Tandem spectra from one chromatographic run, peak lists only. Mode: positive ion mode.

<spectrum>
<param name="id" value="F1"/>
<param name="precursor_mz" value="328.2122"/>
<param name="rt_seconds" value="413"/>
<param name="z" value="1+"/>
<mz>328.212 119.086 192.139 166.099 147.081 224.165 80.050 165.091 293.138 279.123 311.149 123.081 233.117 149.024 261.113 265.143 310.201 293.003 174.128 183.102 105.070 109.065 251.128 247.134 296.181 293.174 275.128 205.123</mz>
<intensity>1000 148 118 93 79 69 61 49 33 33 32 31 26 18 17 17 16 16 16 16 15 14 13 13 12 12 12 11</intensity>
</spectrum>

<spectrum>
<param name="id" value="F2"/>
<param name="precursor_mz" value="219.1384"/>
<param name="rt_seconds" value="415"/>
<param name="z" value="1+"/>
<mz>177.091 219.138 164.084 163.076 191.107 159.081 159.117 121.065 145.101 131.086 149.060 149.096 201.091 135.081 173.133 173.097 135.044 119.086 105.070 145.066 201.128</mz>
<intensity>1000 655 232 178 108 80 54 53 50 49 47 46 41 38 37 35 32 27 26 23 23</intensity>
</spectrum>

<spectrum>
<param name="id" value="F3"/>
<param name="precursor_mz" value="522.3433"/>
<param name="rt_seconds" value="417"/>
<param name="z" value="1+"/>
<mz>522.344 110.097 504.333 434.328 416.315 486.323 93.070 81.070 487.199 107.086 95.086 105.070 91.055 109.065 447.348 149.097 133.101 95.049 79.054 145.102 181.087 113.060 99.044 157.102 109.102 121.065 137.060 123.081</mz>
<intensity>1000 459 168 165 84 56 41 39 39 38 22 22 21 20 20 19 18 17 15 15 15 15 14 14 14 14 13 13</intensity>
</spectrum>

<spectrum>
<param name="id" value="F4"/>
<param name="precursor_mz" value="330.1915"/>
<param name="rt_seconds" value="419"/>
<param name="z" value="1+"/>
<mz>263.128 295.154 281.139 136.087 235.134 281.102 217.123 203.108 249.149 313.164 221.117 277.144 253.107 175.112 121.101 189.128 267.160 135.081 119.086 245.118 312.160 189.091 193.086 209.117 253.145 161.097 249.113 207.102</mz>
<intensity>1000 861 812 710 697 602 575 567 552 513 448 439 404 401 360 345 336 329 319 312 301 298 291 289 287 285 282 280</intensity>
</spectrum>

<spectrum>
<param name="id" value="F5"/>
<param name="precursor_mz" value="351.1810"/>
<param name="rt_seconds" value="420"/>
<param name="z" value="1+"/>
<mz>351.181 333.170 315.159 259.132 273.149 287.165 319.156 287.130 301.144 245.153 107.086 171.117 231.103 305.175 291.123 157.102 227.144 185.096 213.128 245.117 159.118 231.137 145.102 123.081 319.118 255.137 189.091 135.080</mz>
<intensity>1000 604 434 403 401 388 360 353 327 317 315 315 302 295 288 288 287 287 286 284 281 281 278 268 267 265 264 263</intensity>
</spectrum>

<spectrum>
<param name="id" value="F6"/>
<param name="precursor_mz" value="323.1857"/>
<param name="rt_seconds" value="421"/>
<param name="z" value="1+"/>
<mz>209.081 323.185 247.133 249.113 265.144 207.102 305.175 245.118 217.123 305.138 119.086 203.107 263.128 191.071 163.076 245.154 159.117 157.101 171.117 231.138 161.096 185.096 259.168 145.101 259.135 133.101 287.164 231.102</mz>
<intensity>1000 842 354 308 305 254 249 222 198 196 189 182 181 181 179 163 163 156 152 150 146 146 146 143 143 141 139 139</intensity>
</spectrum>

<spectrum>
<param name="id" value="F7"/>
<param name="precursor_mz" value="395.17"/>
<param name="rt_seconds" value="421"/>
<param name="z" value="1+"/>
<mz>395.169 317.139 299.128 363.145 187.112 271.133 243.138 211.112 257.117 215.109 377.160 173.097 345.134 107.086 239.107 185.096 171.117 331.154 377.197 229.123 243.102 183.117 159.117 157.102 145.102 359.188 109.065 123.081</mz>
<intensity>1000 343 292 289 265 264 255 242 237 234 233 232 231 225 223 221 220 217 207 203 203 200 200 198 197 196 195 194</intensity>
</spectrum>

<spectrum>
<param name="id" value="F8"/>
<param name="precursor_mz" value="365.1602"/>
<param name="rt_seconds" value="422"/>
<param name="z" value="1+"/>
<mz>365.158 347.186 347.150 287.160 287.132 319.154 301.180 329.176 259.133 241.122 227.107 333.132 273.149 199.113 301.143 123.081 107.086 255.139 305.139 157.101 119.086 171.117 227.143 213.128 283.170 187.112 185.097 125.060</mz>
<intensity>1000 315 264 257 250 250 237 236 211 205 204 204 198 197 180 176 172 172 169 168 165 163 158 155 155 154 150 145</intensity>
</spectrum>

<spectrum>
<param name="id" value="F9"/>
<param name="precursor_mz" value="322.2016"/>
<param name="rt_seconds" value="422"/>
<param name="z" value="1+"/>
<mz>322.202 304.191 121.065 124.076 220.133 286.180 154.123 138.092 305.138 115.039 112.113 290.141 304.159 192.138 222.150 95.086 238.144 287.164 111.081 115.075 107.086 305.175 287.127 276.197 113.060 119.086 123.081 147.117</mz>
<intensity>1000 259 133 69 55 45 35 34 28 25 23 22 21 21 19 18 18 17 16 16 16 15 15 15 14 14 14 13</intensity>
</spectrum>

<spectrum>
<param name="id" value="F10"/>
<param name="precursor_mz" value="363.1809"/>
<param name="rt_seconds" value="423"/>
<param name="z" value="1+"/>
<mz>363.180 345.170 299.164 285.149 317.176 331.156 327.159 119.086 271.169 267.139 257.153 229.122 215.107 135.081 243.139 95.086 303.160 133.101 197.133 281.154 145.102 257.118 271.134 83.049 187.112 81.070 157.102 285.113</mz>
<intensity>1000 515 355 317 280 238 237 229 228 210 198 194 181 180 171 169 168 167 167 165 160 157 157 152 152 150 150 150</intensity>
</spectrum>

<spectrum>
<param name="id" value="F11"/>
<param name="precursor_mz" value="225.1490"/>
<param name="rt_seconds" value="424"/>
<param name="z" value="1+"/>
<mz>109.101 225.149 149.096 147.117 207.138 121.101 189.128 107.086 165.128 95.086 119.086 161.133 85.065 131.086 165.091 113.060 81.070 105.070 123.081 99.044 171.117 93.070 127.112 137.096 167.107 147.081 145.102 109.065</mz>
<intensity>1000 332 277 194 194 178 167 150 122 97 90 82 78 70 69 62 58 58 57 55 55 53 52 52 43 42 39 38</intensity>
</spectrum>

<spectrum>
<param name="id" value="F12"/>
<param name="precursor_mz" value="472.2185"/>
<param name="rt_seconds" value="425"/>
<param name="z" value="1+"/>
<mz>405.153 359.150 377.162 345.134 423.162 99.044 387.143 373.167 285.112 317.139 299.127 437.176 363.143 109.065 197.133 331.155 253.123 409.186 121.065 327.123 419.167 271.134 121.102 391.176 133.102 107.086 201.091 95.049</mz>
<intensity>1000 936 917 802 802 760 757 701 595 594 559 541 515 498 474 458 452 451 445 444 442 439 430 428 422 414 410 407</intensity>
</spectrum>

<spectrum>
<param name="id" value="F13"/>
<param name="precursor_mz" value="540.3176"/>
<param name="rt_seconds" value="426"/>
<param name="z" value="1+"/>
<mz>540.318 436.270 404.244 372.219 177.092 487.200 505.207 99.044 447.348 159.081 95.086 147.118 115.039</mz>
<intensity>1000 586 275 62 25 15 15 15 14 13 12 12 12</intensity>
</spectrum>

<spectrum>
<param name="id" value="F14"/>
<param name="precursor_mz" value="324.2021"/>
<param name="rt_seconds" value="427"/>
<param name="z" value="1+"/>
<mz>155.107 117.055 113.060 103.039 111.081 161.081 289.167 307.182</mz>
<intensity>1000 333 306 35 32 27 24 20</intensity>
</spectrum>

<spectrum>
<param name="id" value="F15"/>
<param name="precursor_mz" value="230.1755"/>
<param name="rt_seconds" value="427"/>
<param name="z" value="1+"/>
<mz>198.149 170.154 153.091 107.086 125.096 135.081 230.175 195.138 88.112 180.139 177.128</mz>
<intensity>1000 327 112 76 75 70 63 36 32 27 25</intensity>
</spectrum>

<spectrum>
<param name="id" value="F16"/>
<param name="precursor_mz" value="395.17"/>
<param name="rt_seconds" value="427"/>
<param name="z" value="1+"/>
<mz>395.166 317.138 271.133 285.149 377.201 331.153 229.123 171.117 135.081 257.118 299.128 107.086 317.175 211.112 215.107 345.168 157.101 303.161 345.135 189.091 183.118 243.139 243.102 109.065 331.191 201.092 289.144 95.086</mz>
<intensity>1000 355 332 311 307 293 292 286 270 267 264 262 258 254 254 252 247 245 245 232 232 232 227 221 220 220 219 218</intensity>
</spectrum>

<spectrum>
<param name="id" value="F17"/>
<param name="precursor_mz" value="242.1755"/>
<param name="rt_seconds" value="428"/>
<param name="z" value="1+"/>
<mz>210.149 182.154 100.112 242.172 168.139 126.092 201.131</mz>
<intensity>1000 487 104 95 26 24 20</intensity>
</spectrum>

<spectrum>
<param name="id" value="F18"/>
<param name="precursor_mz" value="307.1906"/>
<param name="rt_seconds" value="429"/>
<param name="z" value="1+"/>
<mz>151.076 207.138 307.190 189.128 289.180 123.081 145.101 109.065 119.086 289.144 229.123 187.112 233.118 271.170 133.102 247.133 159.117 173.097 107.086 215.107 201.128 191.107 171.117 275.128 249.149 247.170 201.092 157.102</mz>
<intensity>1000 434 337 304 195 166 125 116 108 105 105 100 96 96 92 86 82 81 81 78 75 75 68 63 63 61 61 59</intensity>
</spectrum>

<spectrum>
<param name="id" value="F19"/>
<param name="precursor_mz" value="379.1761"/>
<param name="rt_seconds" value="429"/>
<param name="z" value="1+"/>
<mz>379.174 279.135 311.161 361.163 301.143 255.139 315.159 329.139 347.149 273.149 269.155 361.204 347.113 283.133 241.124 159.081 157.101 287.086 187.112 173.096 107.085 227.107 213.128 109.065 199.112 297.149 283.168 119.086</mz>
<intensity>1000 575 373 367 329 309 289 285 274 272 252 239 232 224 222 219 219 214 213 212 201 198 193 192 190 184 184 183</intensity>
</spectrum>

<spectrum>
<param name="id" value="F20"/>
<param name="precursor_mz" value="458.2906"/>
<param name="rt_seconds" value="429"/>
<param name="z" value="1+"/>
<mz>458.290 409.144 315.159 391.180 331.155 363.143 145.102 173.097 297.147 157.101 423.165 95.086 391.130 345.171 81.070 447.348 161.097 269.154 109.065 183.117 373.167 363.181 313.144 159.118 251.143 285.112 231.102 317.139</mz>
<intensity>1000 345 339 326 321 311 263 263 261 259 257 243 237 231 231 222 220 215 213 210 208 205 203 202 197 196 189 188</intensity>
</spectrum>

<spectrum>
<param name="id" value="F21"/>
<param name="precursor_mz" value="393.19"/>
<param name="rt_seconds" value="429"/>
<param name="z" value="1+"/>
<mz>393.191 375.183 255.139 297.149 315.160 361.125 269.154 119.085 343.155 361.165 173.096 329.175 333.132 157.102 283.134 287.165 159.081 255.103 357.171 301.144 245.118 269.118 347.186 107.086 185.133 241.123 215.108 161.097</mz>
<intensity>1000 512 436 350 327 324 323 315 311 310 307 289 286 273 271 268 265 257 244 240 233 232 228 227 225 224 224 223</intensity>
</spectrum>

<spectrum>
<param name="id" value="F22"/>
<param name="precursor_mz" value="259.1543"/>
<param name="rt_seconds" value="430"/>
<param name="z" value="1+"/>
<mz>245.139 121.101 227.128 163.112 139.112 135.117 185.118 145.101 191.107 181.123 93.070 81.070 111.117 107.086 149.096 107.049 79.055 131.086 119.086 95.086 173.096 209.117 139.076 97.065 125.060 167.107 121.065 155.086</mz>
<intensity>1000 424 328 313 193 156 146 144 112 105 99 70 70 68 68 67 66 64 61 56 55 45 33 31 31 30 27 24</intensity>
</spectrum>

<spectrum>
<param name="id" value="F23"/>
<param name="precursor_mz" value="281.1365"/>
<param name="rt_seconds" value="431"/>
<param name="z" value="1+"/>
<mz>281.136 203.107 189.091 175.112 161.097 221.117 133.102 135.081 263.165 249.111 147.081 119.086 263.128 189.128 235.133 175.075 217.123 231.102 207.102 157.102 107.086 143.086 105.070 93.070 95.086 159.117 145.101 149.096</mz>
<intensity>1000 148 148 132 129 124 120 117 107 100 82 80 79 78 75 75 74 69 68 66 63 63 62 62 62 56 56 56</intensity>
</spectrum>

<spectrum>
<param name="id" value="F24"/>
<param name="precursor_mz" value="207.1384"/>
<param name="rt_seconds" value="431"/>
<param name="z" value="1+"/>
<mz>207.138 189.128 151.076 165.128 147.117 109.101 147.081 119.086 161.133 107.086 149.096 165.091 123.081 179.143 189.092 133.102 121.101 109.065 105.070 161.097 93.070 171.117 133.065 123.117 95.049 137.060 145.102 99.044</mz>
<intensity>1000 568 567 542 497 437 331 319 302 273 263 225 218 207 196 189 187 176 164 164 137 104 95 93 91 91 89 81</intensity>
</spectrum>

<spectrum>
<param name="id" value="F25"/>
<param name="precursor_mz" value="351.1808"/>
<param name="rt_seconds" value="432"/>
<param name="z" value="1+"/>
<mz>351.180 101.060 333.170 155.107 135.044 287.165 273.149 113.060 171.117 301.144 145.101 213.127 315.159 217.122 231.101 231.138 203.107 159.117 255.138 136.048 107.086 109.065 259.133 319.156 259.168 157.101 291.159 117.055</mz>
<intensity>1000 682 675 519 476 394 384 366 360 341 324 323 315 313 307 305 302 300 299 296 292 287 283 276 274 274 271 267</intensity>
</spectrum>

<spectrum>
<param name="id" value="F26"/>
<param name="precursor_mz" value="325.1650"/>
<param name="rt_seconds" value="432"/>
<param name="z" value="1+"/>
<mz>307.155 325.163 247.133 233.117 187.112 215.107 159.117 229.123 121.102 275.128 109.065 219.138 123.081 175.112 201.127 293.139 119.085 133.101 95.086 205.123 173.096 159.081 289.144 205.086 219.102 161.096 261.150 145.101</mz>
<intensity>1000 972 856 678 634 631 629 598 589 589 588 583 580 569 558 556 532 532 516 507 481 455 454 453 436 432 430 420</intensity>
</spectrum>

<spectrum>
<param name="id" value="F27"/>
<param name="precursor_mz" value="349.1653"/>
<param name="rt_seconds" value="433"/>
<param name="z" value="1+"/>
<mz>349.164 331.154 243.138 331.191 271.134 303.159 257.154 123.081 285.149 229.123 119.086 145.102 225.129 171.117 157.102 285.185 313.150 313.180 159.117 109.065 185.133 81.070 289.142 107.086 131.086 257.116 135.081 317.140</mz>
<intensity>1000 292 279 249 244 225 219 213 208 188 185 183 179 171 160 151 149 148 145 144 140 139 138 136 131 131 126 126</intensity>
</spectrum>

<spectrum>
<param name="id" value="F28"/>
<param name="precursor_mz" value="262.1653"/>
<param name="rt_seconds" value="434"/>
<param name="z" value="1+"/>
<mz>153.091 213.113 181.086 199.097 107.086 125.096 135.081 167.108 171.102 163.076 185.118 93.070 109.101 230.119 202.123 230.082 244.141 195.102 121.065 245.139 149.060</mz>
<intensity>1000 708 704 363 143 140 135 90 88 83 78 65 60 46 42 28 27 26 25 23 21</intensity>
</spectrum>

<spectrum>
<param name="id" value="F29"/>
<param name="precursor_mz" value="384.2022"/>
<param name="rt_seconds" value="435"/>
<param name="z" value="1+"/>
<mz>224.129 349.165 335.149 367.176 289.144 317.139 307.154 321.170 331.154 349.202 303.159 243.139 89.060 271.133 229.123 261.150 247.133 275.128 285.149 109.065 215.108 161.096 331.191 107.086 299.129 173.097 321.133 352.177</mz>
<intensity>1000 868 688 649 571 524 478 454 431 424 406 404 396 381 333 302 301 283 281 273 272 271 250 249 243 235 234 225</intensity>
</spectrum>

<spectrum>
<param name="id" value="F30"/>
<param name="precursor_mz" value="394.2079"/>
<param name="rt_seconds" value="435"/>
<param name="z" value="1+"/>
<mz>217.108 111.044 143.071 359.171 129.055 115.076 185.081 161.081 83.049 97.065 123.081 101.060 147.065</mz>
<intensity>1000 496 193 185 160 127 107 86 63 43 27 25 20</intensity>
</spectrum>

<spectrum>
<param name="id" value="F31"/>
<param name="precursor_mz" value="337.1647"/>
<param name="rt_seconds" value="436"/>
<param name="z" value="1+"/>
<mz>337.163 319.154 259.134 273.149 157.102 217.122 199.113 171.117 305.139 235.133 231.139 145.101 301.144 119.086 109.101 107.086 245.154 95.086 291.159 137.096 277.142 213.128 133.101 231.103 319.191 241.123 105.070 159.117</mz>
<intensity>1000 243 154 150 147 146 137 135 134 131 126 121 120 119 116 114 110 108 108 105 104 100 98 96 94 93 92 91</intensity>
</spectrum>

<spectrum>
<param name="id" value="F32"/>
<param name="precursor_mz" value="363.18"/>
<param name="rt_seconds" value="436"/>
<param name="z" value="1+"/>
<mz>363.180 345.171 285.149 299.165 241.120 317.174 257.153 157.101 327.159 271.170 197.097 171.117 183.117 285.113 225.129 119.086 267.139 303.159 313.144 173.097 133.101 215.107 243.138 109.065 211.112 159.118 135.081 197.133</mz>
<intensity>1000 412 309 260 229 229 228 224 217 212 212 207 199 191 191 189 187 181 177 175 174 168 168 167 165 160 159 159</intensity>
</spectrum>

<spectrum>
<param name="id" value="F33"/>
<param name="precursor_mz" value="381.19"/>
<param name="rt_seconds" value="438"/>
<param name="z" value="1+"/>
<mz>381.191 363.181 303.160 173.096 257.154 285.149 364.183 243.138 349.164 229.123 119.086 349.128 331.154 171.117 345.170 303.122 157.102 145.102 187.112 109.065 215.107 147.081 317.176 107.086 159.081 159.117 173.133 197.133</mz>
<intensity>1000 581 552 504 481 471 452 446 433 412 405 401 398 383 375 372 369 366 361 354 348 345 341 337 337 334 329 327</intensity>
</spectrum>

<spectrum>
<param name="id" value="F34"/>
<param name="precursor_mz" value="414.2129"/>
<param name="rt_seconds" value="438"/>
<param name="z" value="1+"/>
<mz>365.160 379.175 319.155 347.150 361.165 301.144 397.187 259.132 333.133 287.128 305.138 333.167 273.148 241.124 329.139 255.138 287.164 283.133 213.128 173.096 315.159 107.086 227.107 365.122 157.102 351.181 315.123 199.112</mz>
<intensity>1000 963 875 803 702 633 566 565 478 472 439 439 414 393 388 383 376 365 361 351 347 335 328 322 319 308 306 305</intensity>
</spectrum>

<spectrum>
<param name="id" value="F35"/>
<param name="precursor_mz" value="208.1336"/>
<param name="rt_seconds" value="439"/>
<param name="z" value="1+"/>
<mz>208.134 135.044 84.960 143.997 125.986 102.970 100.076 120.981 117.055 167.013 162.008</mz>
<intensity>1000 715 715 229 164 106 92 26 22 18 17</intensity>
</spectrum>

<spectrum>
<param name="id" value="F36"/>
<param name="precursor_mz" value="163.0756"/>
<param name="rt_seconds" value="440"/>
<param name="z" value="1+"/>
<mz>105.034 163.076 133.029 135.044 145.065</mz>
<intensity>1000 343 43 33 25</intensity>
</spectrum>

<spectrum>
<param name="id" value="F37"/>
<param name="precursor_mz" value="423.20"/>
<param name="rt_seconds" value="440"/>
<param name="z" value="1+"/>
<mz>405.192 157.101 109.065 121.101 299.165 313.144 95.086 345.170 285.149 391.176 151.076 107.086 119.086 171.117 253.123 327.160 177.092 187.113 133.101 81.070 317.140 201.092 345.134 149.097 271.132 121.065 359.185 391.136</mz>
<intensity>1000 878 865 863 804 804 797 780 771 770 761 744 726 726 723 710 701 699 692 686 673 666 665 663 658 650 648 628</intensity>
</spectrum>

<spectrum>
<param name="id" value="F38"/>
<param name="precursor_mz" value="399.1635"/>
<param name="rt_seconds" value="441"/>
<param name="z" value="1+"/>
<mz>399.165 173.097 107.086 364.185 125.060 109.065 111.044 167.071 303.160 285.151 133.101 271.134 201.128 135.081 99.044 147.117 201.092 175.112 109.102 243.138 93.070 205.086 95.049 350.167 121.101 81.070 147.081 229.123</mz>
<intensity>1000 123 119 115 111 111 110 100 99 98 97 96 95 92 90 88 88 87 86 86 86 85 85 84 84 82 81 81</intensity>
</spectrum>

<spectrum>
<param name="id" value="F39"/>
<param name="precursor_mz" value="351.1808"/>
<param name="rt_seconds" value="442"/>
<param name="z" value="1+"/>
<mz>351.180 333.170 273.149 287.165 231.138 171.117 315.160 301.143 199.112 145.101 305.175 255.138 185.133 213.128 203.107 273.114 259.133 245.116 291.160 231.103 333.207 157.101 245.154 121.101 213.091 241.123 269.155 133.102</mz>
<intensity>1000 585 543 500 435 418 407 390 373 372 362 357 356 351 345 327 324 322 320 317 312 308 307 304 303 302 300 294</intensity>
</spectrum>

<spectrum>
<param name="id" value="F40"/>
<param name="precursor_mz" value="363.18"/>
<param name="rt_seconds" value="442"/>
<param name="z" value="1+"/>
<mz>363.180 299.165 345.170 205.098 327.160 119.086 303.160 285.149 267.139 257.154 171.117 133.101 211.112 271.134 317.175 331.157 135.080 145.101 157.101 243.139 197.133 105.070 345.207 225.128 93.070 229.123 109.101 271.169</mz>
<intensity>1000 336 318 270 219 219 218 212 210 204 201 197 197 196 196 193 187 184 177 176 170 170 169 167 163 163 162 160</intensity>
</spectrum>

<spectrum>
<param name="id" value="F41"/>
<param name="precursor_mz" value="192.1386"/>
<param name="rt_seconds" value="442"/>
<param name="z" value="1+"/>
<mz>192.138 119.049 100.076 91.054</mz>
<intensity>1000 687 136 24</intensity>
</spectrum>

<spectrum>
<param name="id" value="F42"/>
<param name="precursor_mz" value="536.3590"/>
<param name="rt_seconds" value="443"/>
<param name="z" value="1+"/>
<mz>536.360 110.097 518.347 448.344 93.070 430.330 500.337 109.065 105.070 81.070 95.086 501.212 135.081 157.101 107.085 81.034 171.117 177.092 121.102 169.102 99.044 133.066 125.061 173.133 95.049 121.065 219.102 113.060</mz>
<intensity>1000 521 133 107 61 60 50 32 21 20 17 17 17 16 15 15 14 14 14 13 13 13 13 13 12 11 11 11</intensity>
</spectrum>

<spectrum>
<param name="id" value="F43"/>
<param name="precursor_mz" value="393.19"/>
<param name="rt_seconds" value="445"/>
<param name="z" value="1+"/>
<mz>393.192 375.181 315.160 269.154 361.166 329.177 255.140 107.086 343.156 283.135 347.188 119.086 173.097 273.149 259.134 297.150 269.119 325.146 171.118 199.113 241.124 133.102 333.172 121.066 121.102 145.102 161.097 227.145</mz>
<intensity>1000 339 265 256 242 233 207 198 196 187 186 175 172 171 166 166 164 164 162 158 157 155 152 151 149 149 143 142</intensity>
</spectrum>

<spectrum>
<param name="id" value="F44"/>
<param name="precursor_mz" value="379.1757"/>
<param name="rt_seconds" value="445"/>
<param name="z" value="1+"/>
<mz>379.174 361.165 347.150 241.122 301.144 157.101 269.152 315.159 213.128 361.202 255.138 107.086 123.081 343.154 319.154 269.121 333.170 119.086 199.113 145.102 147.081 301.180 259.133 287.129 187.112 171.117 143.086 273.148</mz>
<intensity>1000 273 244 193 175 171 170 169 168 167 166 165 165 159 158 153 152 152 152 147 144 138 137 134 133 133 133 130</intensity>
</spectrum>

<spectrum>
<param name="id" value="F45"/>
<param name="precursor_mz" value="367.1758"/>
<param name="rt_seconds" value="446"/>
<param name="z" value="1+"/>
<mz>367.176 229.123 271.134 317.140 349.163 307.155 335.150 187.111 289.144 159.117 107.086 257.118 173.096 275.129 243.138 135.081 157.101 201.128 109.065 261.147 321.171 215.107 201.092 191.107 171.117 121.101 303.160 119.086</mz>
<intensity>1000 315 315 305 264 262 261 259 258 255 239 238 236 233 233 232 226 223 221 215 214 209 207 205 204 203 200 197</intensity>
</spectrum>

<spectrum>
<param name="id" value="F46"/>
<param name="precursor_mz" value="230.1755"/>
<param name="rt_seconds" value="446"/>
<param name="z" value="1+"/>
<mz>198.149 135.117 153.128 152.144 107.086 180.138 170.154 130.123 97.065 93.070 95.086 163.112 81.070 211.994 174.113 111.081 121.101 109.101</mz>
<intensity>1000 296 203 162 69 62 48 47 46 46 43 42 41 34 32 31 30 26</intensity>
</spectrum>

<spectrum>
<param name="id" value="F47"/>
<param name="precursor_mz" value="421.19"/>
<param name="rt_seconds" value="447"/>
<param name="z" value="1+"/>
<mz>421.187 389.158 343.155 325.144 157.101 133.101 145.101 95.049 123.081 237.128 121.101 109.065 97.065 403.213 201.092 81.070 171.117 269.154 93.070 119.086 199.113 325.180 357.169 121.065 297.149 329.176 159.081 107.086</mz>
<intensity>1000 151 138 128 125 125 122 121 121 112 111 109 102 99 97 96 95 92 90 89 88 88 88 86 85 84 84 83</intensity>
</spectrum>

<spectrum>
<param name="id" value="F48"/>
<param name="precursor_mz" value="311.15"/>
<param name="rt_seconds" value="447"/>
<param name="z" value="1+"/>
<mz>311.147 233.118 279.122 219.102 293.139 223.131 187.112 215.108 191.107 205.122 173.096 261.112 247.096 251.126 293.175 123.081 205.086 177.091 107.086 133.101 201.092 159.117 151.076 119.086 237.112 149.096 95.086 159.081</mz>
<intensity>1000 253 202 153 141 122 115 111 111 108 105 103 97 95 87 83 76 73 72 71 70 69 68 68 66 66 66 66</intensity>
</spectrum>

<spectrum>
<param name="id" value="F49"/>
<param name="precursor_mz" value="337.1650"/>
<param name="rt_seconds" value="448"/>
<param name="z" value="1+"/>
<mz>235.133 337.162 151.076 97.029 319.154 259.134 319.191 231.138 189.128 273.149 207.138 277.144 217.123 213.129 171.117 133.101 119.086 291.159 157.102 175.112 107.086 305.144 287.128 301.144 245.117 263.164 241.123 305.172</mz>
<intensity>1000 588 439 309 235 213 206 194 184 174 170 170 170 168 167 166 160 157 154 152 147 143 141 140 139 139 135 135</intensity>
</spectrum>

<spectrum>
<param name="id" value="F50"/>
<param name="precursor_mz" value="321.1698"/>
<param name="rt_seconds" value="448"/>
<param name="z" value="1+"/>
<mz>321.167 303.159 257.153 173.096 275.164 261.147 159.117 243.138 289.143 201.128 285.148 215.144 229.123 215.108 145.101 119.086 261.225 175.112 201.091 187.113 173.133 171.117 133.101 159.081 271.133 261.112 161.097 93.070</mz>
<intensity>1000 107 71 63 62 62 60 60 60 58 57 55 51 50 50 50 48 47 47 47 46 45 42 42 41 38 36 36</intensity>
</spectrum>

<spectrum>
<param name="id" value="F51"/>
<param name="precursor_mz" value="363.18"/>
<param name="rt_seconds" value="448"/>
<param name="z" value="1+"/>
<mz>363.180 345.171 285.149 299.164 257.154 317.175 303.160 157.102 225.129 327.159 239.144 331.154 267.139 107.086 271.170 159.117 253.123 313.144 145.102 171.117 185.096 243.139 173.097 271.134 143.086 197.133 213.128 147.081</mz>
<intensity>1000 380 264 251 234 228 214 199 172 170 167 165 159 156 155 153 152 149 146 144 143 139 138 131 130 127 125 124</intensity>
</spectrum>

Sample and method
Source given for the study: environmental samples
MS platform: Q Exactive
Setting: coral reef, Moorea
Material: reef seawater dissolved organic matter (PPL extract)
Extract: solid-phase extraction (PPL)
Dataset: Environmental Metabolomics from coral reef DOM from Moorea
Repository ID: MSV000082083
